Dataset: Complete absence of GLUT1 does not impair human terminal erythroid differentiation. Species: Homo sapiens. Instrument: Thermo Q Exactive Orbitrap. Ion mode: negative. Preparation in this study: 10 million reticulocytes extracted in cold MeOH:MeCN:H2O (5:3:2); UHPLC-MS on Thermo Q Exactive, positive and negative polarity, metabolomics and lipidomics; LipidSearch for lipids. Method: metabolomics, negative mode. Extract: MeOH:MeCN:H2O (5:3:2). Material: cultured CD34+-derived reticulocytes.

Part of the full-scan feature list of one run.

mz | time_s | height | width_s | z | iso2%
420.152 | 213 | 7.2e3 | 9 | - | -
158.125 | 213 | 7.1e3 | 4 | - | -
275.168 | 213 | 6.8e3 | 8 | - | -
514.359 | 213 | 6.7e3 | 3 | - | -
135.944 | 213 | 6.6e3 | 10 | - | -
383.316 | 213 | 1.3e4 | 3 | - | -
174.933 | 213 | 1.3e4 | 12 | - | -
83.929 | 213 | 9.9e3 | 44 | - | -
404.327 | 213 | 8.2e3 | 8 | - | -
97.064 | 213 | 7.2e3 | 15 | - | -
337.205 | 213 | 7.1e3 | 4 | - | -
401.140 | 213 | 7.0e3 | 6 | - | -
101.932 | 213 | 6.8e3 | 2 | - | -
116.954 | 213 | 5.8e3 | 3 | - | -
125.899 | 214 | 1.1e4 | 2 | - | -
718.485 | 214 | 1.1e4 | 3 | - | -
547.421 | 214 | 7.3e3 | 4 | - | -
215.128 | 214 | 6.4e3 | 7 | - | -
218.857 | 214 | 6.3e3 | 6 | - | -
143.034 | 214 | 6.1e3 | 3 | - | -
583.379 | 214 | 1.3e4 | 4 | - | -
116.961 | 214 | 1.1e4 | 12 | - | -
122.031 | 214 | 8.2e3 | 23 | - | -
581.370 | 214 | 7.5e3 | 4 | - | -
135.044 | 214 | 6.6e3 | 4 | - | -
161.044 | 214 | 5.8e3 | 3 | - | -
833.610 | 215 | 6.8e3 | 2 | - | -
961.604 | 215 | 1.4e4 | 2 | 1 | -
761.580 | 215 | 7.4e3 | 2 | - | -
229.066 | 215 | 6.4e3 | 5 | - | -
71.012 | 216 | 2.2e4 | 14 | - | -
166.013 | 216 | 1.0e4 | 16 | - | -
536.406 | 216 | 8.3e3 | 5 | - | -
273.075 | 216 | 7.4e3 | 7 | - | -
647.128 | 216 | 7.0e3 | 4 | - | -
564.330 | 216 | 6.0e3 | 5 | - | -
913.583 | 216 | 1.5e4 | 3 | 1 | -
473.219 | 216 | 5.9e3 | 4 | - | -
723.145 | 216 | 4.9e3 | 3 | - | -
571.111 | 216 | 1.3e4 | 11 | - | -
877.508 | 216 | 1.0e4 | 2 | - | -
889.471 | 216 | 7.6e3 | 2 | - | -
581.354 | 216 | 6.7e3 | 4 | - | -
111.007 | 216 | 6.2e3 | 8 | - | -
501.267 | 217 | 1.4e4 | 3 | - | -
213.185 | 217 | 7.6e3 | 5 | - | -
156.065 | 217 | 5.9e3 | 2 | - | -
409.311 | 217 | 1.0e4 | 2 | - | -
191.074 | 217 | 8.3e3 | 5 | - | -
369.301 | 218 | 1.2e4 | 4 | - | -
142.943 | 218 | 1.0e4 | 17 | - | -
749.588 | 218 | 6.4e3 | 3 | - | -
754.573 | 218 | 6.1e3 | 2 | - | -
363.185 | 218 | 5.2e3 | 5 | - | -
255.087 | 218 | 4.6e3 | 4 | - | -
159.941 | 218 | 3.1e4 | 46 | - | -
719.149 | 218 | 2.3e4 | 4 | 1 | 79
203.074 | 218 | 8.0e3 | 7 | - | -
257.939 | 218 | 1.5e4 | 6 | - | -
207.105 | 218 | 1.2e4 | 8 | - | -
573.108 | 218 | 7.6e3 | 5 | - | -
259.118 | 218 | 7.2e3 | 2 | - | -
259.936 | 218 | 6.1e3 | 2 | - | -
134.864 | 219 | 3.7e4 | 16 | - | -
127.896 | 219 | 1.0e4 | 5 | - | -
144.044 | 219 | 7.0e3 | 4 | - | -
125.898 | 219 | 1.7e4 | 6 | - | -
161.026 | 220 | 7.3e3 | 4 | - | -
136.963 | 220 | 1.2e4 | 17 | - | -
227.092 | 220 | 6.8e3 | 6 | - | -
397.254 | 220 | 2.6e4 | 4 | - | -
237.098 | 220 | 2.2e4 | 11 | - | -
821.646 | 220 | 1.9e4 | 4 | - | -
497.092 | 220 | 1.6e4 | 11 | - | -
248.080 | 220 | 1.5e4 | 2 | - | -
393.296 | 220 | 1.4e4 | 4 | - | -
311.117 | 220 | 9.7e3 | 5 | - | -
103.038 | 220 | 8.7e3 | 8 | - | -
395.389 | 220 | 8.5e3 | 3 | - | -
108.900 | 221 | 3.5e4 | 8 | - | -
722.470 | 221 | 3.5e4 | 3 | - | -
411.169 | 221 | 3.5e4 | 9 | - | -
569.328 | 221 | 3.3e4 | 15 | - | -
618.484 | 221 | 2.4e4 | 4 | - | -
425.185 | 221 | 2.0e4 | 3 | - | -
571.325 | 221 | 1.7e4 | 15 | - | -
175.078 | 221 | 1.6e4 | 12 | - | -
451.291 | 221 | 1.6e4 | 4 | - | -
786.672 | 221 | 1.5e4 | 6 | - | -
682.549 | 221 | 1.4e4 | 2 | - | -
704.972 | 221 | 1.4e4 | 7 | - | -
654.461 | 221 | 1.4e4 | 8 | - | -
655.457 | 221 | 1.2e4 | 10 | - | -
159.101 | 221 | 1.2e4 | 6 | - | -
366.165 | 221 | 1.1e4 | 5 | - | -
499.089 | 221 | 1.0e4 | 2 | - | -
276.053 | 221 | 9.0e3 | 9 | - | -
145.086 | 221 | 8.2e3 | 6 | - | -
585.528 | 221 | 7.9e3 | 8 | - | -
241.073 | 221 | 3.3e4 | 15 | - | -
221.121 | 221 | 2.5e4 | 16 | - | -
307.194 | 221 | 2.0e4 | 3 | - | -
343.267 | 221 | 1.6e4 | 4 | - | -
913.583 | 221 | 1.2e4 | 2 | - | -
679.463 | 221 | 1.9e4 | 3 | 2 | -
848.474 | 221 | 1.7e4 | 5 | - | -
239.093 | 221 | 1.3e4 | 12 | - | -
357.122 | 221 | 1.3e4 | 5 | - | -
849.596 | 221 | 1.2e4 | 3 | - | -
848.590 | 221 | 1.1e4 | 4 | - | -
365.164 | 222 | 4.5e4 | 7 | - | -
593.372 | 222 | 4.4e4 | 5 | - | -
681.550 | 222 | 4.2e4 | 8 | - | -
419.151 | 222 | 4.2e4 | 9 | - | -
617.482 | 222 | 4.1e4 | 4 | - | -
709.462 | 222 | 3.6e4 | 3 | 2 | -
306.200 | 222 | 3.6e4 | 8 | - | -
722.972 | 222 | 3.0e4 | 3 | - | -
696.453 | 222 | 2.7e4 | 4 | 2 | -
535.406 | 222 | 2.6e4 | 8 | - | -
653.458 | 222 | 2.3e4 | 5 | - | -
742.500 | 222 | 2.1e4 | 3 | - | -
707.474 | 222 | 2.0e4 | 1 | - | -
597.368 | 222 | 2.0e4 | 3 | - | -
691.463 | 222 | 1.8e4 | 3 | - | -
421.148 | 222 | 1.8e4 | 9 | - | -
297.280 | 222 | 1.7e4 | 3 | - | -
269.248 | 222 | 1.6e4 | 5 | - | -
221.066 | 222 | 1.5e4 | 4 | - | -
822.649 | 222 | 1.4e4 | 10 | - | -
717.980 | 222 | 1.4e4 | 2 | - | -
715.610 | 222 | 1.2e4 | 3 | - | -
412.170 | 222 | 1.1e4 | 3 | - | -
138.018 | 222 | 4.4e4 | 23 | - | -
407.265 | 222 | 3.3e4 | 4 | - | -
718.488 | 222 | 3.1e4 | 3 | 2 | -
792.531 | 222 | 2.6e4 | 4 | - | -
683.447 | 222 | 2.3e4 | 3 | 2 | -
785.669 | 222 | 2.2e4 | 4 | - | -
704.470 | 222 | 2.1e4 | 3 | - | -
876.505 | 222 | 2.1e4 | 4 | 1 | -
702.544 | 222 | 2.0e4 | 3 | - | -
200.985 | 222 | 1.9e4 | 4 | - | -
780.566 | 222 | 1.8e4 | 4 | - | -
311.295 | 222 | 1.6e4 | 3 | - | -
706.573 | 222 | 1.5e4 | 3 | - | -
678.454 | 222 | 1.5e4 | 5 | - | -
161.934 | 222 | 4.9e4 | 4 | - | -
594.377 | 222 | 4.6e4 | 3 | 2 | -
581.372 | 222 | 4.3e4 | 3 | 2 | -
640.292 | 222 | 4.1e4 | 4 | 1 | -
822.577 | 222 | 4.1e4 | 4 | 1 | 51
726.543 | 222 | 3.8e4 | 3 | 1 | -
159.047 | 222 | 3.4e4 | 8 | - | -
793.534 | 222 | 3.2e4 | 4 | - | -
245.103 | 222 | 2.9e4 | 5 | - | -
768.557 | 222 | 2.7e4 | 3 | - | -
114.018 | 222 | 2.1e4 | 10 | - | -
110.897 | 222 | 1.8e4 | 8 | - | -
157.049 | 222 | 1.8e4 | 5 | - | -
673.482 | 222 | 1.7e4 | 3 | - | -
818.547 | 222 | 1.6e4 | 4 | - | -
117.054 | 222 | 1.5e4 | 8 | - | -
588.379 | 222 | 1.3e4 | 3 | - | -
139.013 | 222 | 1.3e4 | 5 | - | -
762.507 | 223 | 4.8e4 | 4 | 1 | -
585.351 | 223 | 4.4e4 | 5 | - | -
820.562 | 223 | 4.4e4 | 4 | - | -
740.500 | 223 | 4.1e4 | 4 | 1 | -
700.528 | 223 | 4.0e4 | 3 | 1 | -
821.566 | 223 | 4.0e4 | 4 | - | -
288.072 | 223 | 3.8e4 | 5 | - | -
828.575 | 223 | 3.7e4 | 3 | - | -
790.596 | 223 | 3.4e4 | 3 | 1 | -
770.568 | 223 | 3.2e4 | 3 | 1 | -
728.559 | 223 | 3.2e4 | 4 | - | -
736.492 | 223 | 2.9e4 | 4 | - | -
737.537 | 223 | 2.9e4 | 4 | 1 | -
467.286 | 223 | 2.8e4 | 5 | - | -
468.135 | 223 | 2.7e4 | 2 | - | -
760.550 | 223 | 2.5e4 | 3 | - | -
742.539 | 223 | 2.4e4 | 4 | - | -
858.622 | 223 | 2.3e4 | 3 | - | -
168.998 | 223 | 2.1e4 | 11 | - | -
819.550 | 223 | 1.9e4 | 4 | - | -
158.081 | 223 | 1.9e4 | 6 | - | -
854.592 | 223 | 1.8e4 | 3 | - | -
233.154 | 223 | 1.8e4 | 9 | - | -
470.261 | 223 | 1.6e4 | 3 | - | -
297.243 | 223 | 1.6e4 | 4 | - | -
695.465 | 223 | 1.6e4 | 1 | - | -
141.927 | 223 | 1.5e4 | 2 | - | -
215.067 | 223 | 1.4e4 | 2 | - | -
144.044 | 223 | 1.4e4 | 8 | - | -
607.387 | 223 | 1.3e4 | 3 | - | -
554.301 | 223 | 1.3e4 | 5 | - | -
156.029 | 223 | 1.3e4 | 5 | - | -
154.050 | 223 | 1.2e4 | 2 | - | -
271.118 | 223 | 1.2e4 | 4 | - | -
786.531 | 223 | 4.9e4 | 3 | 1 | -
142.923 | 223 | 4.4e4 | 4 | - | -
910.453 | 223 | 3.2e4 | 2 | 1 | -
305.032 | 223 | 3.0e4 | 3 | - | -
167.036 | 223 | 2.0e4 | 10 | - | -
259.118 | 223 | 1.9e4 | 3 | - | -
774.528 | 223 | 1.7e4 | 3 | - | -
151.039 | 223 | 1.6e4 | 10 | - | -
383.009 | 223 | 1.4e4 | 2 | - | -
203.074 | 223 | 1.4e4 | 5 | - | -
240.081 | 223 | 1.2e4 | 6 | - | -
221.081 | 223 | 1.2e4 | 10 | - | -
189.058 | 224 | 4.6e4 | 3 | - | -
341.108 | 224 | 4.3e4 | 2 | - | -
760.513 | 224 | 4.3e4 | 3 | 1 | -
832.511 | 224 | 4.0e4 | 3 | 1 | -
231.087 | 224 | 3.8e4 | 3 | - | -
175.042 | 224 | 3.7e4 | 3 | - | -
508.340 | 224 | 3.5e4 | 3 | - | -
844.606 | 224 | 3.4e4 | 4 | 1 | -
764.545 | 224 | 3.1e4 | 4 | 1 | -
564.330 | 224 | 3.0e4 | 3 | - | -
229.107 | 224 | 2.9e4 | 2 | - | -
524.335 | 224 | 2.8e4 | 3 | - | -
159.040 | 224 | 2.6e4 | 2 | - | -
202.046 | 224 | 2.4e4 | 2 | - | -
761.582 | 224 | 2.4e4 | 5 | - | -
159.029 | 224 | 2.2e4 | 6 | - | -
162.912 | 224 | 2.2e4 | 4 | - | -
868.485 | 224 | 2.0e4 | 3 | - | -
118.898 | 224 | 2.0e4 | 5 | - | -
782.497 | 224 | 1.9e4 | 4 | - | -
846.621 | 224 | 1.9e4 | 4 | - | -
189.076 | 224 | 1.9e4 | 3 | - | -
387.114 | 224 | 1.9e4 | 2 | - | -
315.075 | 224 | 1.8e4 | 8 | - | -
231.123 | 224 | 1.8e4 | 3 | - | -
132.029 | 224 | 1.7e4 | 7 | - | -
201.087 | 224 | 1.7e4 | 2 | - | -
217.071 | 224 | 1.6e4 | 2 | - | -
257.103 | 224 | 1.6e4 | 3 | - | -
885.550 | 224 | 1.6e4 | 3 | - | -
217.107 | 224 | 1.6e4 | 2 | - | -
177.058 | 224 | 1.6e4 | 4 | - | -
243.123 | 224 | 1.5e4 | 3 | - | -
826.559 | 224 | 1.5e4 | 4 | - | -
87.018 | 224 | 1.5e4 | 4 | - | -
102.018 | 224 | 1.4e4 | 8 | - | -
846.503 | 224 | 1.4e4 | 2 | - | -
187.071 | 224 | 1.4e4 | 2 | - | -
273.098 | 224 | 1.3e4 | 2 | - | -
183.044 | 224 | 4.0e4 | 7 | - | -
116.034 | 224 | 3.9e4 | 4 | - | -
170.045 | 224 | 3.8e4 | 2 | - | -
187.060 | 224 | 3.5e4 | 3 | - | -
173.044 | 224 | 3.2e4 | 4 | - | -
142.050 | 224 | 2.9e4 | 4 | - | -
241.217 | 224 | 2.6e4 | 9 | - | -
101.023 | 224 | 2.6e4 | 12 | - | -
379.082 | 224 | 2.4e4 | 2 | - | -
314.077 | 224 | 2.4e4 | 7 | - | -
163.042 | 224 | 2.4e4 | 4 | - | -
179.037 | 224 | 2.3e4 | 2 | - | -
203.092 | 224 | 2.1e4 | 3 | - | -
205.053 | 224 | 2.0e4 | 3 | - | -
229.071 | 224 | 1.9e4 | 3 | - | -
193.053 | 224 | 1.9e4 | 3 | - | -
156.065 | 224 | 1.8e4 | 6 | - | -
203.055 | 224 | 1.6e4 | 3 | - | -
150.001 | 224 | 1.1e4 | 7 | - | -
85.028 | 224 | 4.9e4 | 4 | - | -
129.054 | 224 | 3.9e4 | 10 | - | -
166.039 | 224 | 3.7e4 | 6 | - | -
171.047 | 224 | 3.6e4 | 12 | - | -
98.023 | 224 | 2.8e4 | 6 | - | -
74.989 | 224 | 2.4e4 | 7 | - | -
185.081 | 224 | 2.2e4 | 6 | - | -
128.958 | 224 | 2.0e4 | 3 | - | -
103.038 | 224 | 1.7e4 | 5 | - | -
130.049 | 224 | 1.6e4 | 4 | - | -
113.925 | 224 | 1.5e4 | 2 | - | -
173.117 | 224 | 1.5e4 | 6 | - | -
114.055 | 224 | 1.4e4 | 5 | - | -
199.097 | 224 | 1.4e4 | 6 | - | -
100.002 | 224 | 1.4e4 | 3 | - | -
118.028 | 224 | 1.4e4 | 7 | - | -
143.034 | 224 | 1.3e4 | 2 | - | -
112.039 | 224 | 1.1e4 | 6 | - | -
157.086 | 225 | 4.8e4 | 9 | - | -
115.039 | 225 | 4.7e4 | 7 | - | -
161.044 | 225 | 4.5e4 | 5 | - | -
743.139 | 225 | 4.5e4 | 6 | 1 | 55
188.971 | 225 | 4.4e4 | 2 | - | -
153.867 | 225 | 4.0e4 | 2 | - | -
176.894 | 225 | 3.9e4 | 6 | - | -
121.942 | 225 | 3.8e4 | 2 | - | -
115.075 | 225 | 3.7e4 | 6 | - | -
297.047 | 225 | 3.5e4 | 7 | - | -
201.905 | 225 | 3.3e4 | 2 | - | -
253.217 | 225 | 3.3e4 | 10 | - | -
88.039 | 225 | 3.2e4 | 5 | - | -
144.922 | 225 | 3.2e4 | 3 | - | -
224.027 | 225 | 3.1e4 | 7 | - | -
241.056 | 225 | 3.1e4 | 7 | - | -
143.070 | 225 | 3.1e4 | 11 | - | -
201.112 | 225 | 3.0e4 | 3 | - | -
104.952 | 225 | 2.8e4 | 2 | - | -
225.024 | 225 | 2.7e4 | 5 | - | -
461.116 | 225 | 2.7e4 | 8 | - | -
185.060 | 225 | 2.7e4 | 5 | - | -
190.013 | 225 | 2.6e4 | 4 | - | -
163.060 | 225 | 2.2e4 | 6 | - | -
131.070 | 225 | 2.0e4 | 9 | - | -
176.883 | 225 | 1.9e4 | 3 | - | -
161.034 | 225 | 1.9e4 | 5 | - | -
315.181 | 225 | 1.7e4 | 3 | - | -
175.060 | 225 | 1.6e4 | 7 | - | -
213.185 | 225 | 1.5e4 | 6 | - | -
174.040 | 225 | 1.4e4 | 2 | - | -
110.023 | 225 | 1.3e4 | 5 | - | -
160.024 | 225 | 1.3e4 | 3 | - | -
234.920 | 225 | 5.0e4 | 4 | - | -
292.900 | 225 | 4.9e4 | 3 | - | -
261.025 | 225 | 4.0e4 | 2 | - | -
315.893 | 225 | 3.7e4 | 4 | - | -
199.169 | 225 | 3.6e4 | 6 | - | -
241.907 | 225 | 3.5e4 | 2 | - | -
174.886 | 225 | 3.5e4 | 6 | - | -
483.262 | 225 | 3.5e4 | 2 | - | -
116.971 | 225 | 3.4e4 | 5 | - | -
197.807 | 225 | 2.8e4 | 2 | - | -
242.176 | 225 | 2.6e4 | 2 | - | -
185.117 | 225 | 2.3e4 | 4 | - | -
482.254 | 225 | 2.2e4 | 4 | - | -
125.898 | 225 | 2.2e4 | 4 | - | -
129.018 | 225 | 1.8e4 | 10 | - | -
122.023 | 225 | 1.8e4 | 6 | - | -
272.892 | 225 | 1.8e4 | 4 | - | -
169.065 | 225 | 1.7e4 | 5 | - | -
269.212 | 225 | 1.4e4 | 11 | - | -
145.086 | 225 | 1.4e4 | 5 | - | -
127.896 | 225 | 1.0e4 | 5 | - | -
109.039 | 225 | 8.6e3 | 9 | - | -
85.006 | 226 | 4.9e4 | 2 | - | -
100.966 | 226 | 4.6e4 | 2 | - | -
436.820 | 226 | 4.6e4 | 2 | - | -
131.016 | 226 | 4.6e4 | 3 | - | -
378.851 | 226 | 4.2e4 | 2 | - | -
130.086 | 226 | 4.2e4 | 4 | - | -
204.941 | 226 | 4.1e4 | 2 | - | -
358.844 | 226 | 4.1e4 | 2 | - | -
301.907 | 226 | 3.7e4 | 3 | - | -
154.917 | 226 | 3.6e4 | 2 | - | -
380.847 | 226 | 3.5e4 | 2 | - | -
438.817 | 226 | 3.3e4 | 1 | - | -
144.973 | 226 | 3.1e4 | 2 | - | -
119.923 | 226 | 3.1e4 | 2 | - | -
179.943 | 226 | 2.6e4 | 3 | - | -
203.944 | 226 | 2.2e4 | 3 | - | -
199.133 | 226 | 2.0e4 | 7 | - | -
224.947 | 226 | 1.9e4 | 3 | - | -
299.878 | 226 | 1.8e4 | 2 | - | -
282.918 | 226 | 1.8e4 | 2 | - | -
74.023 | 226 | 1.8e4 | 4 | - | -
216.918 | 226 | 1.7e4 | 2 | - | -
283.918 | 226 | 1.7e4 | 2 | - | -
342.885 | 226 | 1.6e4 | 3 | - | -
169.086 | 226 | 1.6e4 | 10 | - | -
285.913 | 226 | 1.5e4 | 2 | - | -
344.881 | 226 | 1.3e4 | 2 | - | -
115.002 | 226 | 1.3e4 | 6 | - | -
164.070 | 226 | 1.2e4 | 2 | - | -
159.101 | 226 | 1.2e4 | 7 | - | -
134.023 | 226 | 1.0e4 | 3 | - | -
103.002 | 226 | 4.3e4 | 5 | - | -
98.954 | 226 | 4.2e4 | 2 | - | -
376.856 | 226 | 4.0e4 | 3 | - | -
201.948 | 226 | 3.9e4 | 4 | - | -
124.967 | 226 | 3.1e4 | 4 | - | -
299.044 | 226 | 2.4e4 | 12 | - | -
213.149 | 226 | 2.0e4 | 3 | - | -
143.977 | 226 | 1.6e4 | 3 | - | -
105.018 | 226 | 9.0e3 | 4 | - | -
162.887 | 226 | 4.5e4 | 2 | - | -
161.888 | 226 | 3.8e4 | 3 | - | -
143.106 | 226 | 3.6e4 | 5 | - | -
158.889 | 226 | 3.1e4 | 2 | - | -
180.858 | 226 | 3.1e4 | 3 | - | -
78.964 | 226 | 2.9e4 | 3 | - | -
163.889 | 226 | 2.7e4 | 3 | - | -
155.000 | 226 | 2.6e4 | 5 | - | -
374.859 | 226 | 2.3e4 | 4 | - | -
166.890 | 226 | 2.3e4 | 3 | - | -
174.860 | 226 | 2.1e4 | 3 | - | -
133.013 | 226 | 2.0e4 | 6 | - | -
306.076 | 226 | 1.8e4 | 4 | - | -
299.098 | 226 | 1.8e4 | 15 | - | -
177.859 | 226 | 1.8e4 | 4 | - | -
202.902 | 226 | 1.6e4 | 3 | - | -
134.914 | 226 | 1.1e4 | 4 | - | -
179.859 | 226 | 1.0e4 | 3 | - | -
